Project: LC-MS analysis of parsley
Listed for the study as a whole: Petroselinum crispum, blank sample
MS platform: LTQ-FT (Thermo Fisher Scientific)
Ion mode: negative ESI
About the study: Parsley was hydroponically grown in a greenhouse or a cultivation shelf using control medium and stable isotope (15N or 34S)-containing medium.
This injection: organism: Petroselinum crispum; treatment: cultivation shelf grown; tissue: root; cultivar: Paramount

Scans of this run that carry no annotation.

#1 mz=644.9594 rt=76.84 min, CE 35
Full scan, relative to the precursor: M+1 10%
strong (>30%): 581.0433
weak (<5%): 601.0587

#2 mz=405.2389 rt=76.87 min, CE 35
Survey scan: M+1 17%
strong (>30%): 387.2701 355.2914
medium (5-30%): 312.2142 373.3153 359.3484
weak (<5%): 360.2373 328.2255 345.4115 330.2747 329.2302

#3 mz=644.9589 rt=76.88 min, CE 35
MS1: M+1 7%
strong (>30%): 581.1193

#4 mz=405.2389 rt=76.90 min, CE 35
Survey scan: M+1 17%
strong (>30%): 388.2895 387.2722
medium (5-30%): 356.2818 355.2914 313.2824 374.3768
weak (<5%): 329.3110 360.2466 373.3068 346.2585

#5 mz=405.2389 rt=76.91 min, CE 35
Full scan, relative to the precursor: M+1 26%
strong (>30%): 387.2479 355.2717
medium (5-30%): 312.2202 373.2917 359.2867
weak (<5%): 328.1899 360.3246 330.2727 345.3185 344.2513

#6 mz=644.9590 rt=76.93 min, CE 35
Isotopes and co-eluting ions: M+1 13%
strong (>30%): 581.0682

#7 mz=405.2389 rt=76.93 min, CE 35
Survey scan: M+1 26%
strong (>30%): 388.2529
medium (5-30%): 356.2899 387.2994 374.4254 313.1856 355.3210 329.3495
weak (<5%): 312.2333 361.2811 373.2514

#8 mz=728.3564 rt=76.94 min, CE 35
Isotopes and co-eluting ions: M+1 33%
strong (>30%): 306.1888
medium (5-30%): 272.0970 254.1650 552.3898
weak (<5%): 502.1846 288.1209 304.0571 251.0749 682.2906 684.1265

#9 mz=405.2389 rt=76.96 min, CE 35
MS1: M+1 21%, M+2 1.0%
strong (>30%): 387.2787 355.3708
medium (5-30%): 312.3425 373.3309 359.3239
weak (<5%): 328.2514 360.2683 345.2792 341.3399 165.1113

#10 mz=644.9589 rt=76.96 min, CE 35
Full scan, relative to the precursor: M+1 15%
strong (>30%): 581.0236
weak (<5%): 598.7770

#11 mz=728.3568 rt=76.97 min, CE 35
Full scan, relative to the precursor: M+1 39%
strong (>30%): 306.1497
weak (<5%): 502.2488 288.1956 552.3565 713.6928 684.3553 533.2684 272.0703 710.3696 501.5265

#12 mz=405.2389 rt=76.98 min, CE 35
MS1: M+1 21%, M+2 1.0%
strong (>30%): 387.3054 388.2994 355.3344
medium (5-30%): 356.3750 312.2200 313.2743 373.3029 360.2870 328.2715 374.4277

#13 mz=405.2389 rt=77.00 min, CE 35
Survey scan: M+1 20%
strong (>30%): 387.3521 355.3289
medium (5-30%): 312.3502 359.3320 373.2739
weak (<5%): 328.2768 360.3240 345.2852 330.3872 329.3048

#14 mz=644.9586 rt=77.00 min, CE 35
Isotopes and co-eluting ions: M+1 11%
strong (>30%): 581.0345
weak (<5%): 598.3819

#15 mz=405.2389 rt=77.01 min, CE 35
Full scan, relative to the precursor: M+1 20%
strong (>30%): 388.2945 387.3552 356.3601
medium (5-30%): 313.2523 355.2327 374.2173
weak (<5%): 360.3634 312.2063 361.2569 329.3516

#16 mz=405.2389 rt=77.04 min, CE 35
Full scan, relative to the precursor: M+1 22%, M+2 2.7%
strong (>30%): 387.2908 355.3055
medium (5-30%): 312.2465 359.2610 373.3837
weak (<5%): 360.2563 328.3395 345.3734 330.3001 329.3071

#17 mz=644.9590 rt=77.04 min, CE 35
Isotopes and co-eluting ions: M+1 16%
strong (>30%): 581.0294
weak (<5%): 600.9341

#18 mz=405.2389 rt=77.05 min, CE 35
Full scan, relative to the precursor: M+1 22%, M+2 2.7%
strong (>30%): 388.2765 356.2741
medium (5-30%): 387.3106 355.3255 374.2522 360.2210 313.3029 329.2947
weak (<5%): 312.2888 373.1834

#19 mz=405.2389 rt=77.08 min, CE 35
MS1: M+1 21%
strong (>30%): 387.2641 355.2668
medium (5-30%): 312.2971 359.2484 373.3872
weak (<5%): 328.2887 360.2116 345.3314 286.1688 341.3752

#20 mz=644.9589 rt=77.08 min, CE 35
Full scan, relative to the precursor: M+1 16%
strong (>30%): 581.0762
weak (<5%): 600.9566 627.1148

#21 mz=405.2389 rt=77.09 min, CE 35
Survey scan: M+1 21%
strong (>30%): 388.2652
medium (5-30%): 356.2797 387.2498 355.4023 313.3194 360.3872 374.3584
weak (<5%): 329.2957 361.4010 373.4575

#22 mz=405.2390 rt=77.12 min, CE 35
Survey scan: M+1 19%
strong (>30%): 387.2863 355.3382
medium (5-30%): 312.3168 359.2178 373.3490
weak (<5%): 360.3116 328.3033 345.2335 341.3032 165.0455

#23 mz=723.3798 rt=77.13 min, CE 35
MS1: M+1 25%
strong (>30%): 677.2125
medium (5-30%): 397.1153
weak (<5%): 704.9123 703.8090 659.1685 679.6548 690.9745 568.1998 680.2957 429.2562

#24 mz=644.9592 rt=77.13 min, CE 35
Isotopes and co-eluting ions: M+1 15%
strong (>30%): 581.0184
weak (<5%): 608.4566

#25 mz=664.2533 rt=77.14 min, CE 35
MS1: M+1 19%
strong (>30%): 386.1661 404.1091 422.2150 646.2521
medium (5-30%): 334.0891 628.3063 254.0465 352.0477 288.0432 370.2999

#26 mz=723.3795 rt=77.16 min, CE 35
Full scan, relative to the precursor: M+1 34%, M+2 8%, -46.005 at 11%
strong (>30%): 677.2172
medium (5-30%): 397.2371
weak (<5%): 415.3555 687.2883 679.3254 392.3677

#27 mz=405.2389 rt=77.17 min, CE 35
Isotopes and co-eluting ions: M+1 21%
strong (>30%): 387.2661 355.2544
medium (5-30%): 312.2653 359.2320 373.3264
weak (<5%): 341.2637 360.2783 328.2937 330.3582 345.3351

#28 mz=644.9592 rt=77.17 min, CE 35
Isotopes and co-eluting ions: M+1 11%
strong (>30%): 581.0185

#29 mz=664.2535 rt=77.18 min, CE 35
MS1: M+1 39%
strong (>30%): 386.1588 404.1869 422.1469 646.2819
medium (5-30%): 352.1849 334.1595 288.1682 306.2578 253.9980 628.2271

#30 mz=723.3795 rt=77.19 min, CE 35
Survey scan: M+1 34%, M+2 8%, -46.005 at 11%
strong (>30%): 678.3653 677.2567
medium (5-30%): 397.2498 367.2422
weak (<5%): 398.1385 705.6060 366.2297 588.4924 517.2592 385.2547

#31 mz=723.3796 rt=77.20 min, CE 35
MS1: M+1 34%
strong (>30%): 677.2464
medium (5-30%): 397.2534
weak (<5%): 415.2197 703.8483 679.2707 705.1826

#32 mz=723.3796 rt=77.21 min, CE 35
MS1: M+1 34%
strong (>30%): 678.2338 677.2141
medium (5-30%): 397.2459 367.1724
weak (<5%): 678.8690 679.6677 603.8831 266.2555 366.3534 398.0920

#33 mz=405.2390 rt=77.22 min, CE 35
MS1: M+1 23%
strong (>30%): 387.2823 355.2670
medium (5-30%): 359.2065 312.2126 373.3327
weak (<5%): 328.2632 341.3851 360.2916 329.3201 345.2465

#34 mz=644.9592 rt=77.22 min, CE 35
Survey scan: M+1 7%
strong (>30%): 581.0432

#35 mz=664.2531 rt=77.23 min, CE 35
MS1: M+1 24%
strong (>30%): 404.0955 422.2791 386.0687 646.3426
medium (5-30%): 628.3771 334.2371 352.2699 645.6692 306.2012 288.2131

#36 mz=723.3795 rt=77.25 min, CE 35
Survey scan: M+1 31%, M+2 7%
strong (>30%): 677.3093
medium (5-30%): 397.2430
weak (<5%): 679.5052 415.1587

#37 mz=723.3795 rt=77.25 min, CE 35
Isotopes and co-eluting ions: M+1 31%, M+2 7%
strong (>30%): 677.2354 678.3401
medium (5-30%): 397.2523
weak (<5%): 706.6516 398.3976 367.2847 705.4384 703.5422 478.1578 277.1876

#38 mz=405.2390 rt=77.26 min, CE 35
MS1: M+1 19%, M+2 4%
strong (>30%): 387.2679 355.3225
medium (5-30%): 359.2616 312.2391 373.3256 341.3793
weak (<5%): 360.3523 329.3458 345.2882 328.2265

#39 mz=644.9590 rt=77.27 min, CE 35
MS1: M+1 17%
strong (>30%): 580.9985
weak (<5%): 601.0217

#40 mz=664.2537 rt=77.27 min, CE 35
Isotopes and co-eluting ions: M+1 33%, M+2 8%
strong (>30%): 404.2448 386.0761 422.2285 646.1749
medium (5-30%): 334.1488 288.0819 352.0215 368.0388 306.0535 254.1302

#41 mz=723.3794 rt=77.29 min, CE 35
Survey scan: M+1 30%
strong (>30%): 677.2661
medium (5-30%): 397.2726

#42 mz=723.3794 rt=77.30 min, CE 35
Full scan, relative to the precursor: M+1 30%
strong (>30%): 678.2711 677.2480
medium (5-30%): 706.1089
weak (<5%): 397.3715 707.3391 680.2473 393.2992 704.7939 560.4964 413.1536

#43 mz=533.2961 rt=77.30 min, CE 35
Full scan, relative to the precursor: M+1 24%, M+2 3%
strong (>30%): 487.1240 251.2657
medium (5-30%): 253.0553 497.1044
weak (<5%): 495.4903 515.7389 287.0396 473.3761 496.2592 385.1443

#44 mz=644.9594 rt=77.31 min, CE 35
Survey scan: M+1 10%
strong (>30%): 581.0485

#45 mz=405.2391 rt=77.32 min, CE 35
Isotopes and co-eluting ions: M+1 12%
strong (>30%): 387.2307 355.2900
medium (5-30%): 359.1995 312.2955 341.3831 373.3500 360.2430
weak (<5%): 328.3539 345.4256 330.1910

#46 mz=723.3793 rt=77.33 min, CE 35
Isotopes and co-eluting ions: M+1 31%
strong (>30%): 677.2559
medium (5-30%): 397.2042
weak (<5%): 415.2999

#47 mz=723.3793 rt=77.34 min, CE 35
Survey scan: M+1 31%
strong (>30%): 678.3585 677.2106
medium (5-30%): 397.2427 398.2481
weak (<5%): 621.8777 415.4092 706.1923 680.1207 668.1744 381.3754

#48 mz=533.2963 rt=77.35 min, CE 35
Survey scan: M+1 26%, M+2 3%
strong (>30%): 487.1329 251.1838
medium (5-30%): 497.3862 253.0081 498.1707
weak (<5%): 515.6226 496.1250 285.8816 355.1572 353.3824

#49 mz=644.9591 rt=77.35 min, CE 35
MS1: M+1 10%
strong (>30%): 581.0763
weak (<5%): 600.7974 598.6972

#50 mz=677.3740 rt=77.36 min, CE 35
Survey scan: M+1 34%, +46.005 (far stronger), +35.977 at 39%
strong (>30%): 397.2852 415.3164
medium (5-30%): 235.2191
weak (<5%): 305.1755 279.2793 631.3282 323.2100 253.0431 286.8397 510.5440

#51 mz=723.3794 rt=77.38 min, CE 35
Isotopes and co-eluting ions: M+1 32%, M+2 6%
strong (>30%): 677.2902
medium (5-30%): 397.1696

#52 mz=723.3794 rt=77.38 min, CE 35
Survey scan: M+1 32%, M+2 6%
strong (>30%): 677.2487 678.2973
medium (5-30%): 397.2015
weak (<5%): 705.4456 680.5171 488.3806 607.5508 706.9703

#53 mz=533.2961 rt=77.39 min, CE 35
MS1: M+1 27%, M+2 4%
strong (>30%): 487.0864 251.3106
medium (5-30%): 515.2806 497.2501
weak (<5%): 253.2440 498.2656 517.7375 496.3116 443.2366 437.2155

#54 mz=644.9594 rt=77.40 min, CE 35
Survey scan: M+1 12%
strong (>30%): 581.1051
weak (<5%): 626.4285

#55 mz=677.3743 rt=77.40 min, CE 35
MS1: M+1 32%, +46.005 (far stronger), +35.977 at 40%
strong (>30%): 397.1714 415.1599
medium (5-30%): 235.0627 279.3230
weak (<5%): 305.2912 655.2294 287.0762 295.0999 607.5574 633.2142

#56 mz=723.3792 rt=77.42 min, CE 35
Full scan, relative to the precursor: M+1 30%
strong (>30%): 677.2396
medium (5-30%): 397.1751
weak (<5%): 415.2690

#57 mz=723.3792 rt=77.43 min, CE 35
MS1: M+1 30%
strong (>30%): 677.2558 678.3343
medium (5-30%): 397.2176 393.4199
weak (<5%): 415.2690 398.1914 706.4805 416.1169 455.4063 534.0361

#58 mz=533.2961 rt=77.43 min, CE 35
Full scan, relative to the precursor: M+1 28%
strong (>30%): 487.1198 251.2799
medium (5-30%): 253.0939 496.3372 515.2759
weak (<5%): 498.3005 235.1111 244.0168 516.2176 258.0873

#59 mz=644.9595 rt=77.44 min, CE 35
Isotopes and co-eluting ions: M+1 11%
strong (>30%): 581.0889
weak (<5%): 598.6100 600.8452

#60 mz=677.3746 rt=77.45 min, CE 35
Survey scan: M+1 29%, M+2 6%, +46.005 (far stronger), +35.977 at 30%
strong (>30%): 397.2029 415.2651
medium (5-30%): 305.1268 279.2903
weak (<5%): 631.1589 633.9117 659.1973 234.9598 655.3146 287.2093

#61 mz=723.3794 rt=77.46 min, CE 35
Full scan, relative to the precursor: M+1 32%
strong (>30%): 677.2629
medium (5-30%): 397.3560
weak (<5%): 415.2741

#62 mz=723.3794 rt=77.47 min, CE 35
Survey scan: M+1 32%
strong (>30%): 678.2644 677.2351
medium (5-30%): 397.3287 680.0077
weak (<5%): 398.2463 706.4394 393.4493 545.2159 678.8798 366.9354

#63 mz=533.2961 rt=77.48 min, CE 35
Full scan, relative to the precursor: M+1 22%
strong (>30%): 487.1672 251.2249
medium (5-30%): 253.1674 497.3559 515.2908
weak (<5%): 496.2537 525.0578 242.8479 235.1596 495.0042

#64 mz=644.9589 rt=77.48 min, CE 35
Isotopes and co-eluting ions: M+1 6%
strong (>30%): 581.0710

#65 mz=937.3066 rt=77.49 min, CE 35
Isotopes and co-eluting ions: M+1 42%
strong (>30%): 817.1602 625.3224 773.3207 679.2305
medium (5-30%): 653.1994 745.2771 799.4498 893.4196 461.1649 639.4086

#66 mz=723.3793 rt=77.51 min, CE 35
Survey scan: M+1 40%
strong (>30%): 677.2197
medium (5-30%): 397.1662
weak (<5%): 415.3291 393.2885

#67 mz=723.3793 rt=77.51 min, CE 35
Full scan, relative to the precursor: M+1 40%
strong (>30%): 678.3372
medium (5-30%): 677.2508 706.0464
weak (<5%): 716.9618 578.4038 710.3490 352.2687 397.1882 648.4865 545.4241

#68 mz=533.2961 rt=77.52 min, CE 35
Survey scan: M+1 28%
strong (>30%): 487.1658 251.2337
medium (5-30%): 497.3266 253.1513
weak (<5%): 461.4917 498.2249 245.1059 489.2103 315.3535 424.0505

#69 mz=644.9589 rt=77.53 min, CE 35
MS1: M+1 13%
strong (>30%): 581.0842

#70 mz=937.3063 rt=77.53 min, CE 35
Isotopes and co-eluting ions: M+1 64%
strong (>30%): 817.1157 625.2357 773.1612 679.2271
medium (5-30%): 799.3881 461.2819 653.1044 745.2731 609.1569 798.2343

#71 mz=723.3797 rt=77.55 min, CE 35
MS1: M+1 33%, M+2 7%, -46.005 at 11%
strong (>30%): 677.2513
medium (5-30%): 397.2337
weak (<5%): 592.9690 651.5607

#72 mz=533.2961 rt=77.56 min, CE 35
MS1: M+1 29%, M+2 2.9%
strong (>30%): 487.1855
medium (5-30%): 253.1806
weak (<5%): 497.2639 498.3749 515.3209 489.3423 455.2401 244.0087 234.9914 516.3165

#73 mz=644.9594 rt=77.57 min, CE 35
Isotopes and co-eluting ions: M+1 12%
strong (>30%): 581.0604
weak (<5%): 598.4434

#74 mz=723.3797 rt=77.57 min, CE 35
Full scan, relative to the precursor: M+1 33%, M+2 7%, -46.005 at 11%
strong (>30%): 678.3980
medium (5-30%): 677.4832 397.2066 415.3486 704.6493
weak (<5%): 398.3737 679.9457 394.2938 366.2238 679.0946

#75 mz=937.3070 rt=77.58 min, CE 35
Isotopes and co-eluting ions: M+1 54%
strong (>30%): 625.3068 773.2433 679.3547 817.2589 799.3235
medium (5-30%): 653.1546 609.3585 697.2077 366.1099 461.1672

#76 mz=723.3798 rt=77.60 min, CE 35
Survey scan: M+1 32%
strong (>30%): 677.1998
medium (5-30%): 397.3049
weak (<5%): 603.3105 393.4174 658.8647 348.2579 679.5316 706.4810 325.9442 705.3649

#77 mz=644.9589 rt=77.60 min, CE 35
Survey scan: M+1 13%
strong (>30%): 581.1099
weak (<5%): 626.3568

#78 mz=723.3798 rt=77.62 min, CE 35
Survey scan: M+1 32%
strong (>30%): 678.4347 677.7932
medium (5-30%): 397.0450 706.1096 557.4871 680.1036
weak (<5%): 465.0340 646.6672 430.1787 398.3928

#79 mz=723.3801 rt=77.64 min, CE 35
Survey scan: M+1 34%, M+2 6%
strong (>30%): 677.2877
medium (5-30%): 397.2995 679.1894 676.4772
weak (<5%): 691.3384 415.2580 655.3124 323.1863 257.2819 267.0731

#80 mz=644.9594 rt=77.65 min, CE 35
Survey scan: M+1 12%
strong (>30%): 581.0330
weak (<5%): 598.6235

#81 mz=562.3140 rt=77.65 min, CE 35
strong (>30%): 502.3124 269.1437
medium (5-30%): 431.1965
weak (<5%): 311.1643 516.2593 277.2477 544.3720 413.3281 443.2692 385.1748

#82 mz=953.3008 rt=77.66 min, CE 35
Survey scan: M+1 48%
strong (>30%): 833.1988 815.3167 503.1939
medium (5-30%): 817.3250 678.8685 789.4832 935.4749 909.5240 816.6448 799.4483

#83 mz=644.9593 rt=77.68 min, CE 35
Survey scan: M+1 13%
strong (>30%): 581.0065
weak (<5%): 600.5839

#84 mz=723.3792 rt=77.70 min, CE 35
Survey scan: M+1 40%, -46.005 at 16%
strong (>30%): 677.2381
medium (5-30%): 704.6711 465.0343 705.6136
weak (<5%): 397.3123 690.2645 679.2784 636.3030 235.0123 466.0778

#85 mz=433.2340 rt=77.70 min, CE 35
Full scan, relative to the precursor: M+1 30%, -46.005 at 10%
strong (>30%): 389.3489 357.2568
medium (5-30%): 401.3820 405.3100 306.3507 358.3252 387.1737
weak (<5%): 331.3976 239.0894 415.2276

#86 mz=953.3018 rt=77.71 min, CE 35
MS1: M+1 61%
strong (>30%): 833.2947 815.3965 503.2324
medium (5-30%): 817.1592 814.7357 625.4293 679.1118 849.1896 789.2559 935.0659

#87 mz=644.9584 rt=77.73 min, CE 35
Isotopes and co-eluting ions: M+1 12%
strong (>30%): 581.0457
weak (<5%): 627.3840 600.8073 608.1912 609.6443

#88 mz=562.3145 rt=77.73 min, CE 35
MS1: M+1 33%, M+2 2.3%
strong (>30%): 502.3339
medium (5-30%): 269.1383 431.1440
weak (<5%): 516.3422 443.2036 277.2705 433.0339 310.9936 545.1093 526.5065

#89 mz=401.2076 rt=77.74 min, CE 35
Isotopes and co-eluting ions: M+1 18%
strong (>30%): 357.2441
medium (5-30%): 272.2344 203.0990 165.0645 271.2259 246.1774 314.3769 383.3214
weak (<5%): 255.2185 254.1819

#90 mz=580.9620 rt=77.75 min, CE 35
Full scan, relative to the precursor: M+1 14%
strong (>30%): 281.1142 381.1521 548.2470 331.1462 408.2639
medium (5-30%): 308.2096 269.1342 326.1234 271.0198 521.3689

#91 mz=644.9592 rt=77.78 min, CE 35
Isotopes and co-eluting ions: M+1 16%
strong (>30%): 581.0600
weak (<5%): 600.7479 293.3281

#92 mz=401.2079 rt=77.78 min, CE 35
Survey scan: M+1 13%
strong (>30%): 357.3768
medium (5-30%): 272.2529 203.1619 271.1706 383.2673 314.2962 165.0488 186.1402 229.1496
weak (<5%): 255.1555

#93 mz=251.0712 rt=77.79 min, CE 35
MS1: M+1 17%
strong (>30%): 207.1392 223.0668 222.1752 208.9813 208.1754
medium (5-30%): 194.1926 162.9808 178.9600 232.9801 225.1034

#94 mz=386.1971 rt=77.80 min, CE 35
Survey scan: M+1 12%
strong (>30%): 128.0082
medium (5-30%): 342.2900 257.2546 368.2630 340.1267 367.3122 315.2698
weak (<5%): 324.0396 341.1830 314.2786

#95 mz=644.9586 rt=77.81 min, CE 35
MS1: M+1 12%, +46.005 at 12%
strong (>30%): 581.0493
weak (<5%): 608.3514 627.4744 601.1218

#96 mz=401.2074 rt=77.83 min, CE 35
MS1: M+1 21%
strong (>30%): 357.2722
medium (5-30%): 272.2732 203.2207 271.2449 165.1786 383.2121 314.2470
weak (<5%): 274.3120 245.1591 234.1106

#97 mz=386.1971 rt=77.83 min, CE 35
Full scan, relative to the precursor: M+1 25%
strong (>30%): 128.0437
medium (5-30%): 342.3791 340.1747 257.3232 216.1154 324.3514
weak (<5%): 368.2473 314.1668 180.0587 192.0267

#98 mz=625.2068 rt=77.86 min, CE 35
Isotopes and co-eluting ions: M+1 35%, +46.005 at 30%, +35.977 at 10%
strong (>30%): 487.2504
weak (<5%): 306.2020

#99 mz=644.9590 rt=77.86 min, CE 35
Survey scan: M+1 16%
strong (>30%): 581.1619
weak (<5%): 627.3896 598.6301

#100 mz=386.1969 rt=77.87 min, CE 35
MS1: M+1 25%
strong (>30%): 127.9389 342.2921
medium (5-30%): 257.1463 368.3542 340.2567 371.3065 343.2152 341.6750 207.1200 192.1016
